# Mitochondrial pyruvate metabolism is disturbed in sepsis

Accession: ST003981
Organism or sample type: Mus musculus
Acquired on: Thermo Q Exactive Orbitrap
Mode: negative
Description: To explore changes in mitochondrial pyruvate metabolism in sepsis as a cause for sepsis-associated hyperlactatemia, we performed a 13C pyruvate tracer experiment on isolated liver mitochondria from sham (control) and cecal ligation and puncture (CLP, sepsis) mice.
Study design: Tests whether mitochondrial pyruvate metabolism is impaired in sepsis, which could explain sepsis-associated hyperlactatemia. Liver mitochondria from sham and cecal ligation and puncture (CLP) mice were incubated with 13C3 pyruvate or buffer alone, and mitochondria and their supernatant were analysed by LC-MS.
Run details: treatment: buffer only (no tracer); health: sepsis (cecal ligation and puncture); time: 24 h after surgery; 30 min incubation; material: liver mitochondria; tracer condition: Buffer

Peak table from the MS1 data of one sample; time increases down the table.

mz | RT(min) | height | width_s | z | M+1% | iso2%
362.992 | 9.61 | 6.7e5 | 17 | - | - | -
613.161 | 9.61 | 6.1e5 | 10 | - | - | -
404.052 | 9.61 | 5.4e5 | 16 | - | - | -
89.024 | 9.62 | 9.7e6 | 5 | - | - | -
98.025 | 9.62 | 7.2e5 | 203 | - | - | -
304.059 | 9.62 | 4.9e5 | 17 | - | - | -
127.015 | 9.63 | 5.2e5 | 160 | - | - | -
130.944 | 9.64 | 8.7e6 | 7 | - | - | -
189.040 | 9.64 | 7.5e5 | 18 | - | - | -
306.082 | 9.64 | 5.0e5 | 6 | - | - | -
235.108 | 9.66 | 2.3e6 | 17 | 1 | 12 | -
335.134 | 9.66 | 9.3e5 | 14 | - | - | -
158.893 | 9.66 | 6.5e5 | 96 | - | - | -
541.307 | 9.66 | 5.1e5 | 16 | - | - | -
101.024 | 9.69 | 1.3e7 | 7 | - | - | -
89.024 | 9.69 | 1.0e7 | 2 | - | - | -
119.035 | 9.70 | 8.7e6 | 12 | - | - | -
166.018 | 9.70 | 1.0e6 | 16 | - | - | -
164.895 | 9.70 | 7.0e5 | 149 | - | - | -
244.093 | 9.70 | 6.2e5 | 12 | - | - | -
139.040 | 9.70 | 5.7e5 | 200 | - | - | -
237.871 | 9.72 | 7.0e5 | 125 | - | - | -
161.894 | 9.72 | 6.6e5 | 183 | - | - | -
89.024 | 9.73 | 9.8e6 | 4 | - | - | -
300.048 | 9.73 | 1.8e6 | 22 | - | - | -
147.020 | 9.73 | 1.0e6 | 466 | - | - | -
155.002 | 9.74 | 1.0e7 | 4 | - | - | -
130.944 | 9.74 | 8.9e6 | 4 | - | - | -
122.025 | 9.74 | 7.0e6 | 12 | - | - | -
99.009 | 9.74 | 2.0e6 | 4 | - | - | -
150.056 | 9.74 | 1.2e6 | 323 | - | - | -
162.020 | 9.74 | 1.1e6 | 138 | 1 | 18 | -
110.025 | 9.74 | 6.4e5 | 143 | - | - | -
288.119 | 9.75 | 8.1e6 | 14 | 1 | 12 | -
310.101 | 9.77 | 7.5e5 | 14 | - | - | -
87.008 | 9.78 | 9.4e5 | 2 | - | - | -
235.973 | 9.79 | 6.2e6 | 38 | - | - | -
99.009 | 9.80 | 1.9e6 | 8 | - | - | -
217.083 | 9.82 | 4.5e5 | 15 | - | - | -
192.988 | 9.84 | 3.6e6 | 22 | - | - | -
188.962 | 9.84 | 7.6e5 | 24 | - | - | -
244.959 | 9.84 | 5.2e5 | 16 | - | - | -
168.944 | 9.84 | 4.5e5 | 20 | - | - | -
195.963 | 9.90 | 4.9e5 | 21 | - | - | -
233.994 | 9.90 | 4.5e5 | 24 | - | - | -
78.959 | 9.91 | 1.1e7 | 26 | - | - | -
94.981 | 9.91 | 7.3e6 | 29 | - | - | -
139.038 | 9.91 | 2.2e6 | 22 | - | - | -
108.996 | 9.91 | 1.8e6 | 29 | - | - | -
220.983 | 9.91 | 1.2e6 | 24 | - | - | -
167.033 | 9.91 | 7.9e5 | 23 | - | - | -
237.014 | 9.91 | 4.9e5 | 23 | - | - | -
99.009 | 9.92 | 1.8e6 | 3 | - | - | -
274.991 | 9.92 | 4.5e5 | 24 | - | - | -
265.118 | 9.93 | 4.7e6 | 22 | 1 | 14 | -
171.030 | 9.93 | 1.2e6 | 104 | - | - | -
232.996 | 9.93 | 4.9e5 | 24 | - | - | -
160.062 | 9.94 | 1.3e6 | 25 | - | - | -
368.152 | 9.97 | 6.0e5 | 114 | - | - | -
117.929 | 10.00 | 4.0e6 | 167 | - | - | -
160.893 | 10.00 | 1.1e6 | 186 | - | - | -
204.904 | 10.00 | 8.4e5 | 137 | - | - | -
164.002 | 10.00 | 6.1e5 | 13 | - | - | -
185.007 | 10.00 | 4.7e5 | 129 | - | - | -
173.045 | 10.00 | 4.4e5 | 258 | - | - | -
169.051 | 10.01 | 6.6e5 | 114 | - | - | -
199.072 | 10.01 | 4.7e5 | 17 | - | - | -
155.002 | 10.03 | 1.1e7 | 20 | - | - | -
119.035 | 10.06 | 8.6e6 | 55 | - | - | -
89.024 | 10.07 | 1.0e7 | 55 | - | - | -
125.024 | 10.07 | 7.1e5 | 14 | - | - | -
183.066 | 10.09 | 4.5e5 | 44 | - | - | -
130.051 | 10.10 | 3.0e6 | 18 | - | - | -
242.872 | 10.10 | 4.8e5 | 104 | - | - | -
273.145 | 10.12 | 4.9e5 | 11 | - | - | -
155.002 | 10.13 | 1.1e7 | 6 | - | - | -
156.895 | 10.14 | 9.6e5 | 181 | - | - | -
227.148 | 10.17 | 4.7e5 | 158 | - | - | -
161.046 | 10.20 | 7.1e6 | 29 | - | - | -
122.025 | 10.21 | 6.2e6 | 55 | 1 | 8 | -
151.040 | 10.21 | 9.1e5 | 562 | - | - | -
130.944 | 10.22 | 1.1e7 | 28 | - | - | -
155.002 | 10.23 | 1.0e7 | 5 | - | - | -
130.944 | 10.25 | 1.1e7 | 2 | - | - | -
100.004 | 10.25 | 6.9e5 | 227 | - | - | -
147.030 | 10.26 | 6.6e5 | 3 | - | - | -
199.059 | 10.28 | 6.7e5 | 73 | - | - | -
141.015 | 10.28 | 6.5e5 | 3 | - | - | -
130.944 | 10.29 | 1.1e7 | 3 | - | - | -
131.035 | 10.29 | 4.8e6 | 132 | - | - | -
159.103 | 10.29 | 1.3e6 | 205 | - | - | -
90.019 | 10.29 | 9.3e5 | 20 | - | - | -
100.040 | 10.31 | 5.6e5 | 253 | - | - | -
662.102 | 10.32 | 7.2e6 | 14 | - | - | -
231.098 | 10.32 | 1.0e6 | 17 | - | - | -
213.078 | 10.33 | 4.8e5 | 7 | - | - | -
130.944 | 10.34 | 1.1e7 | 3 | - | - | -
663.105 | 10.35 | 1.6e6 | 14 | - | - | -
540.054 | 10.35 | 9.8e5 | 15 | - | - | -
146.966 | 10.35 | 4.9e5 | 23 | - | - | -
147.030 | 10.36 | 6.2e5 | 18 | - | - | -
662.603 | 10.36 | 4.7e5 | 8 | - | - | -
117.056 | 10.37 | 7.1e6 | 34 | - | - | -
130.944 | 10.41 | 1.0e7 | 3 | - | - | -
213.078 | 10.43 | 4.8e5 | 5 | - | - | -
101.024 | 10.46 | 1.3e7 | 20 | - | - | -
404.103 | 10.46 | 5.9e5 | 76 | - | - | -
201.088 | 10.48 | 7.5e5 | 17 | - | - | -
229.011 | 10.49 | 7.2e6 | 20 | - | - | -
322.043 | 10.49 | 9.1e5 | 23 | - | - | -
188.017 | 10.49 | 5.8e5 | 56 | - | - | -
161.046 | 10.50 | 7.6e6 | 27 | - | - | -
115.040 | 10.50 | 5.1e6 | 111 | - | - | -
133.051 | 10.50 | 4.2e6 | 201 | - | - | -
313.098 | 10.50 | 7.2e5 | 12 | - | - | -
183.066 | 10.50 | 4.8e5 | 6 | - | - | -
277.122 | 10.52 | 2.7e6 | 13 | 1 | 10 | -
340.116 | 10.52 | 7.1e5 | 11 | - | - | -
213.038 | 10.54 | 1.2e6 | 130 | - | - | -
117.056 | 10.55 | 7.3e6 | 14 | - | - | -
146.966 | 10.58 | 6.5e5 | 8 | - | - | -
158.893 | 10.63 | 5.2e5 | 12 | - | - | -
146.966 | 10.64 | 6.4e5 | 3 | - | - | -
213.078 | 10.64 | 5.6e5 | 12 | - | - | -
251.014 | 10.65 | 5.6e5 | 65 | - | - | -
204.087 | 10.66 | 7.0e6 | 28 | - | - | -
169.012 | 10.66 | 5.2e6 | 84 | - | - | -
429.124 | 10.67 | 7.3e5 | 121 | - | - | -
130.944 | 10.68 | 1.1e7 | 15 | - | - | -
155.002 | 10.68 | 9.5e6 | 6 | - | - | -
87.045 | 10.68 | 3.5e6 | 315 | - | - | -
86.061 | 10.68 | 8.3e5 | 177 | - | - | -
147.030 | 10.69 | 5.6e5 | 9 | - | - | -
213.078 | 10.69 | 4.8e5 | 2 | - | - | -
161.914 | 10.70 | 1.4e6 | 126 | - | - | -
141.016 | 10.70 | 8.7e5 | 4 | - | - | -
155.002 | 10.76 | 9.6e6 | 6 | 1 | 4 | -
122.025 | 10.77 | 5.8e6 | 143 | - | - | -
405.213 | 10.77 | 6.1e5 | 16 | - | - | -
234.134 | 10.78 | 1.9e6 | 191 | - | - | -
205.071 | 10.78 | 1.3e6 | 101 | - | - | -
146.966 | 10.79 | 7.0e5 | 8 | - | - | -
117.056 | 10.80 | 7.7e6 | 87 | - | - | -
143.991 | 10.80 | 1.8e6 | 125 | - | - | -
171.986 | 10.80 | 1.7e6 | 50 | - | - | -
158.893 | 10.80 | 4.7e5 | 21 | - | - | -
146.966 | 10.81 | 7.7e5 | 20 | - | - | -
213.078 | 10.83 | 4.9e5 | 9 | - | - | -
182.996 | 10.85 | 5.6e5 | 63 | - | - | -
155.002 | 10.90 | 9.5e6 | 22 | - | - | -
213.078 | 10.90 | 5.6e5 | 5 | - | - | -
390.230 | 10.93 | 9.0e5 | 121 | - | - | -
89.024 | 10.95 | 8.5e6 | 83 | - | - | -
119.035 | 10.95 | 7.5e6 | 87 | - | - | -
161.046 | 10.95 | 7.3e6 | 21 | - | - | -
169.012 | 10.95 | 5.5e6 | 50 | - | - | -
197.006 | 10.95 | 2.2e6 | 51 | - | - | -
195.066 | 10.95 | 4.6e5 | 184 | - | - | -
75.009 | 10.96 | 1.2e7 | 75 | - | - | -
155.035 | 10.96 | 5.6e5 | 18 | - | - | -
169.050 | 11.02 | 5.8e5 | 3 | - | - | -
155.035 | 11.12 | 5.6e5 | 21 | - | - | -
405.030 | 11.15 | 8.1e5 | 18 | - | - | -
277.085 | 11.19 | 6.6e5 | 19 | - | - | -
647.064 | 11.19 | 5.7e5 | 12 | - | - | -
172.062 | 11.20 | 4.5e5 | 246 | - | - | -
345.009 | 11.22 | 4.7e5 | 15 | - | - | -
114.020 | 11.28 | 7.7e5 | 281 | - | - | -
293.150 | 11.29 | 1.3e6 | 20 | - | - | -
147.030 | 11.29 | 6.2e5 | 63 | - | - | -
245.113 | 11.31 | 4.4e6 | 19 | 1 | 12 | -
155.002 | 11.35 | 9.6e6 | 23 | - | - | -
158.893 | 11.35 | 4.6e5 | 10 | - | - | -
309.108 | 11.38 | 5.6e5 | 21 | - | - | -
88.004 | 11.39 | 6.6e5 | 165 | - | - | -
174.077 | 11.39 | 5.6e5 | 27 | - | - | -
205.091 | 11.43 | 1.3e6 | 38 | - | - | -
188.093 | 11.45 | 2.1e6 | 242 | - | - | -
362.049 | 11.45 | 1.7e6 | 17 | 1 | 13 | -
347.038 | 11.45 | 7.3e5 | 16 | - | - | -
155.035 | 11.45 | 5.6e5 | 2 | - | - | -
158.046 | 11.46 | 1.1e6 | 176 | - | - | -
161.046 | 11.50 | 7.6e6 | 31 | - | - | -
155.035 | 11.54 | 6.8e5 | 8 | - | - | -
229.155 | 11.55 | 1.0e7 | 13 | - | - | -
232.978 | 11.57 | 5.9e5 | 115 | - | - | -
466.267 | 11.57 | 4.6e5 | 22 | - | - | -
161.046 | 11.58 | 6.4e6 | 2 | - | - | -
130.944 | 11.60 | 1.3e7 | 69 | - | - | -
100.934 | 11.60 | 8.8e6 | 234 | - | - | -
115.040 | 11.60 | 5.8e6 | 57 | - | - | -
131.035 | 11.60 | 5.3e6 | 89 | - | - | -
99.009 | 11.60 | 2.9e6 | 30 | 1 | 4 | -
154.947 | 11.62 | 7.5e5 | 86 | - | - | -
240.124 | 11.62 | 4.6e5 | 51 | - | - | -
229.155 | 11.63 | 1.3e7 | 18 | 1 | 12 | -
172.958 | 11.63 | 3.6e6 | 125 | - | - | -
170.082 | 11.63 | 3.0e6 | 248 | - | - | -
115.040 | 11.67 | 5.5e6 | 3 | - | - | -
203.056 | 11.68 | 2.7e6 | 65 | 1 | 9 | -
166.087 | 11.70 | 3.0e6 | 1100 | - | - | -
155.002 | 11.71 | 8.9e6 | 15 | - | - | -
116.921 | 11.71 | 3.5e6 | 231 | - | - | -
142.051 | 11.71 | 1.8e6 | 114 | - | - | -
161.046 | 11.72 | 7.8e6 | 20 | - | - | -
156.067 | 11.74 | 1.4e6 | 64 | - | - | -
126.056 | 11.78 | 4.6e5 | 124 | - | - | -
211.022 | 11.80 | 6.6e5 | 64 | - | - | -
259.129 | 11.81 | 6.4e6 | 18 | 1 | 13 | -
147.030 | 11.84 | 5.3e5 | 5 | - | - | -
116.035 | 11.85 | 1.0e6 | 214 | - | - | -
130.944 | 11.86 | 1.3e7 | 17 | - | - | -
184.061 | 11.86 | 3.6e6 | 35 | - | - | -
352.156 | 11.91 | 5.5e6 | 163 | - | - | -
183.027 | 11.92 | 3.8e6 | 63 | - | - | -
185.045 | 11.92 | 9.4e5 | 64 | - | - | -
152.072 | 11.92 | 4.7e5 | 203 | - | - | -
123.045 | 11.94 | 7.1e5 | 83 | - | - | -
300.105 | 11.96 | 6.8e5 | 19 | - | - | -
155.002 | 11.99 | 8.3e6 | 12 | - | - | -
200.165 | 12.00 | 2.1e6 | 105 | - | - | -
111.045 | 12.00 | 5.7e5 | 75 | - | - | -
103.040 | 12.03 | 1.3e7 | 2 | - | - | -
129.056 | 12.03 | 7.3e6 | 24 | 1 | 6 | -
161.046 | 12.06 | 7.6e6 | 12 | - | - | -
186.973 | 12.11 | 7.3e5 | 115 | - | - | -
261.127 | 12.12 | 3.0e6 | 23 | 1 | 12 | -
233.102 | 12.12 | 5.9e5 | 77 | - | - | -
115.040 | 12.13 | 5.7e6 | 30 | - | - | -
227.041 | 12.13 | 6.3e5 | 119 | - | - | -
161.046 | 12.16 | 7.1e6 | 3 | - | - | -
171.066 | 12.19 | 2.7e6 | 146 | - | - | -
353.160 | 12.19 | 7.5e5 | 148 | - | - | -
155.002 | 12.20 | 8.3e6 | 13 | - | - | -
187.061 | 12.20 | 3.1e6 | 68 | - | - | -
169.051 | 12.20 | 1.7e6 | 114 | 1 | 8 | -
220.082 | 12.20 | 1.1e6 | 44 | - | - | -
147.030 | 12.20 | 5.5e5 | 23 | - | - | -
103.029 | 12.23 | 4.7e5 | 54 | - | - | -
130.944 | 12.24 | 1.3e7 | 9 | - | - | -
225.038 | 12.27 | 7.0e5 | 25 | - | - | -
280.158 | 12.28 | 1.1e6 | 28 | - | - | -
147.030 | 12.28 | 5.5e5 | 4 | - | - | -
234.098 | 12.30 | 2.3e6 | 46 | - | - | -
101.026 | 12.32 | 4.9e5 | 10 | - | - | -
300.191 | 12.33 | 5.1e5 | 18 | - | - | -
102.028 | 12.33 | 3.1e6 | 60 | - | - | -
147.030 | 12.36 | 5.4e5 | 3 | - | - | -
130.944 | 12.37 | 1.3e7 | 27 | - | - | -
212.075 | 12.37 | 1.2e7 | 84 | - | - | -
347.057 | 12.38 | 3.4e6 | 18 | - | - | -
147.066 | 12.38 | 1.8e6 | 67 | - | - | -
693.118 | 12.41 | 1.8e6 | 13 | 1 | 23 | -
147.030 | 12.42 | 6.2e5 | 6 | - | - | -
347.051 | 12.42 | 5.8e5 | 16 | - | - | -
428.058 | 12.48 | 1.3e6 | 23 | - | - | -
218.139 | 12.51 | 7.2e6 | 230 | - | - | -
147.030 | 12.52 | 6.3e5 | 4 | - | - | -
268.095 | 12.52 | 5.1e5 | 31 | - | - | -
154.015 | 12.53 | 2.7e6 | 22 | 1 | 6 | -
230.103 | 12.53 | 5.0e5 | 76 | - | - | -
214.071 | 12.55 | 4.5e5 | 10 | - | - | -
181.051 | 12.61 | 5.7e5 | 21 | - | - | -
219.143 | 12.62 | 7.7e5 | 179 | - | - | -
112.040 | 12.63 | 5.2e5 | 248 | - | - | -
113.024 | 12.64 | 4.7e6 | 144 | 1 | 6 | -
189.077 | 12.64 | 1.6e6 | 69 | - | - | -
212.056 | 12.64 | 5.2e5 | 55 | - | - | -
114.092 | 12.65 | 2.1e6 | 63 | - | - | -
302.160 | 12.65 | 8.2e5 | 88 | - | - | -
138.056 | 12.68 | 1.0e6 | 17 | - | - | -
157.051 | 12.69 | 1.0e6 | 256 | - | - | -
210.077 | 12.69 | 5.5e5 | 61 | - | - | -
155.002 | 12.71 | 8.0e6 | 30 | - | - | -
144.067 | 12.71 | 2.5e6 | 253 | - | - | -
161.046 | 12.74 | 8.6e6 | 40 | - | - | -
113.022 | 12.74 | 9.1e5 | 101 | - | - | -
198.077 | 12.74 | 8.6e5 | 60 | - | - | -
147.030 | 12.74 | 8.5e5 | 14 | - | - | -
130.944 | 12.76 | 1.1e7 | 7 | 1 | 1 | -
117.019 | 12.84 | 4.4e6 | 35 | - | - | -
304.096 | 12.86 | 1.1e6 | 16 | - | - | -
228.087 | 12.86 | 5.3e5 | 48 | - | - | -
316.139 | 12.86 | 4.5e5 | 55 | - | - | -
161.046 | 12.88 | 7.8e6 | 8 | - | - | -
155.002 | 12.88 | 7.6e6 | 43 | - | - | -
117.019 | 12.88 | 5.0e6 | 3 | - | - | -
169.048 | 12.88 | 2.7e6 | 48 | 1 | 5 | -
141.056 | 12.88 | 2.6e6 | 143 | - | - | -
147.030 | 12.88 | 9.4e5 | 8 | - | - | -
139.040 | 12.88 | 5.5e5 | 94 | - | - | -
130.944 | 12.89 | 1.0e7 | 43 | - | - | -
432.046 | 12.90 | 1.6e6 | 59 | - | - | -
242.139 | 12.92 | 2.8e6 | 89 | - | - | -
154.087 | 12.92 | 2.0e6 | 99 | - | - | -
186.077 | 12.92 | 1.4e6 | 141 | - | - | -
230.176 | 12.92 | 8.7e5 | 218 | - | - | -
245.114 | 12.92 | 7.0e5 | 14 | - | - | -
259.129 | 12.95 | 1.0e6 | 18 | - | - | -
318.111 | 13.03 | 7.5e5 | 18 | - | - | -
612.350 | 13.04 | 8.5e5 | 28 | - | - | -
87.044 | 13.05 | 1.1e6 | 3 | - | - | -
161.046 | 13.06 | 7.6e6 | 31 | - | - | -
379.121 | 13.08 | 2.7e6 | 7 | - | - | -
379.118 | 13.08 | 8.0e5 | 18 | - | - | -
379.114 | 13.08 | 4.7e5 | 7 | - | - | -
112.986 | 13.10 | 1.0e7 | 10 | - | - | -
167.069 | 13.10 | 1.9e6 | 2 | - | - | -
145.074 | 13.10 | 5.1e5 | 3 | - | - | -
89.049 | 13.11 | 8.9e5 | 37 | - | - | -
803.241 | 13.12 | 5.6e5 | 29 | - | - | -
379.144 | 13.13 | 2.2e6 | 28 | 1 | 14 | -
578.330 | 13.15 | 1.3e6 | 35 | - | - | -
147.030 | 13.15 | 1.0e6 | 13 | - | - | -
379.157 | 13.18 | 4.7e5 | 24 | - | - | -
477.112 | 13.19 | 4.5e5 | 24 | - | - | -
147.030 | 13.21 | 1.5e6 | 7 | - | - | -
99.009 | 13.21 | 1.3e6 | 9 | - | - | -
117.019 | 13.22 | 6.6e6 | 9 | - | - | -
94.786 | 13.22 | 8.7e5 | 19 | - | - | -
335.144 | 13.22 | 5.7e5 | 17 | - | - | -
479.061 | 13.23 | 3.6e6 | 18 | 1 | 18 | -
402.120 | 13.24 | 2.1e6 | 33 | - | - | -
781.259 | 13.24 | 1.6e6 | 21 | 1 | 30 | -
759.278 | 13.24 | 1.3e6 | 14 | 1 | 33 | -
380.150 | 13.25 | 4.5e5 | 10 | - | - | -
87.046 | 13.27 | 1.1e6 | 11 | - | - | -
379.124 | 13.29 | 2.1e6 | 6 | - | - | -
321.129 | 13.29 | 6.4e5 | 30 | - | - | -
103.004 | 13.30 | 3.5e6 | 26 | - | - | -
611.145 | 13.30 | 6.9e5 | 20 | - | - | -
147.030 | 13.31 | 1.5e6 | 3 | - | - | -
436.052 | 13.31 | 7.6e5 | 28 | - | - | -
147.030 | 13.35 | 1.9e6 | 2 | - | - | -
261.124 | 13.37 | 5.2e5 | 36 | - | - | -
126.020 | 13.40 | 7.7e5 | 37 | - | - | -
147.030 | 13.41 | 2.7e6 | 3 | - | - | -
423.098 | 13.41 | 6.7e5 | 28 | - | - | -
147.030 | 13.45 | 3.1e6 | 2 | - | - | -
247.056 | 13.45 | 1.1e6 | 17 | - | - | -
212.911 | 13.45 | 6.7e5 | 22 | - | - | -
115.040 | 13.46 | 1.3e7 | 12 | - | - | -
133.014 | 13.46 | 8.7e6 | 11 | - | - | -
261.072 | 13.46 | 1.4e6 | 17 | - | - | -
146.046 | 13.47 | 7.7e5 | 23 | - | - | -
127.040 | 13.50 | 3.6e6 | 81 | 1 | 8 | -
190.054 | 13.50 | 3.5e6 | 17 | 1 | 5 | 6
112.986 | 13.51 | 1.3e7 | 33 | - | - | -
147.030 | 13.52 | 4.7e6 | 5 | - | - | -
352.157 | 13.52 | 6.2e5 | 32 | - | - | -
275.088 | 13.54 | 8.2e5 | 16 | - | - | -
161.046 | 13.56 | 8.0e6 | 4 | - | - | -
147.030 | 13.57 | 6.4e6 | 5 | - | - | -
191.020 | 13.57 | 2.2e6 | 74 | - | - | -
226.108 | 13.57 | 1.3e6 | 31 | - | - | -
182.082 | 13.57 | 1.0e6 | 202 | - | - | -
629.135 | 13.59 | 1.1e6 | 18 | 1 | 22 | -
274.165 | 13.61 | 9.1e5 | 95 | - | - | -
251.055 | 13.62 | 5.1e5 | 25 | - | - | -
417.081 | 13.63 | 6.3e6 | 17 | 1 | 14 | -
323.027 | 13.64 | 6.5e5 | 16 | - | - | -
379.124 | 13.64 | 5.2e5 | 7 | - | - | -
161.046 | 13.65 | 7.3e6 | 5 | - | - | -
217.003 | 13.65 | 9.2e5 | 21 | - | - | -
130.944 | 13.66 | 8.7e6 | 16 | - | - | -
99.009 | 13.67 | 1.6e6 | 234 | - | - | -
179.035 | 13.67 | 6.4e5 | 33 | - | - | -
161.046 | 13.68 | 7.0e6 | 2 | - | - | -
147.030 | 13.73 | 1.2e7 | 7 | - | - | -
161.046 | 13.73 | 8.3e6 | 2 | - | - | -
191.092 | 13.74 | 1.3e6 | 44 | - | - | -
183.066 | 13.74 | 4.5e5 | 299 | - | - | -
228.196 | 13.75 | 6.1e5 | 43 | - | - | -
433.054 | 13.76 | 3.1e6 | 18 | 1 | 14 | -
155.002 | 13.77 | 6.7e6 | 27 | - | - | -
215.936 | 13.78 | 4.7e5 | 24 | - | - | -
129.019 | 13.82 | 5.0e6 | 17 | - | - | -
567.053 | 13.83 | 8.5e5 | 19 | - | - | -
161.082 | 13.85 | 1.4e6 | 63 | - | - | -
587.030 | 13.86 | 1.6e6 | 21 | 1 | 18 | -
161.046 | 13.94 | 7.1e6 | 2 | - | - | -
351.055 | 13.94 | 7.1e5 | 18 | - | - | -
608.079 | 13.95 | 9.2e5 | 18 | - | - | -
143.071 | 13.96 | 4.1e6 | 86 | - | - | -
232.939 | 13.99 | 7.2e5 | 22 | - | - | -
130.944 | 14.00 | 8.5e6 | 10 | - | - | -
131.035 | 14.00 | 6.1e6 | 34 | - | - | -
116.043 | 14.00 | 3.4e6 | 37 | - | - | -
158.082 | 14.00 | 2.9e6 | 60 | - | - | -
166.051 | 14.00 | 5.8e5 | 53 | - | - | -
628.056 | 14.01 | 9.3e5 | 20 | - | - | -
535.037 | 14.02 | 1.1e6 | 19 | - | - | -
252.123 | 14.02 | 7.5e5 | 55 | - | - | -
188.056 | 14.05 | 1.0e7 | 4 | - | - | -
161.046 | 14.05 | 9.0e6 | 4 | - | - | -
202.108 | 14.05 | 7.8e6 | 13 | - | - | -
155.002 | 14.05 | 7.0e6 | 54 | - | - | -
135.019 | 14.05 | 7.7e5 | 32 | - | - | -
197.043 | 14.07 | 2.7e6 | 36 | - | - | -
134.018 | 14.08 | 3.1e6 | 31 | - | - | -
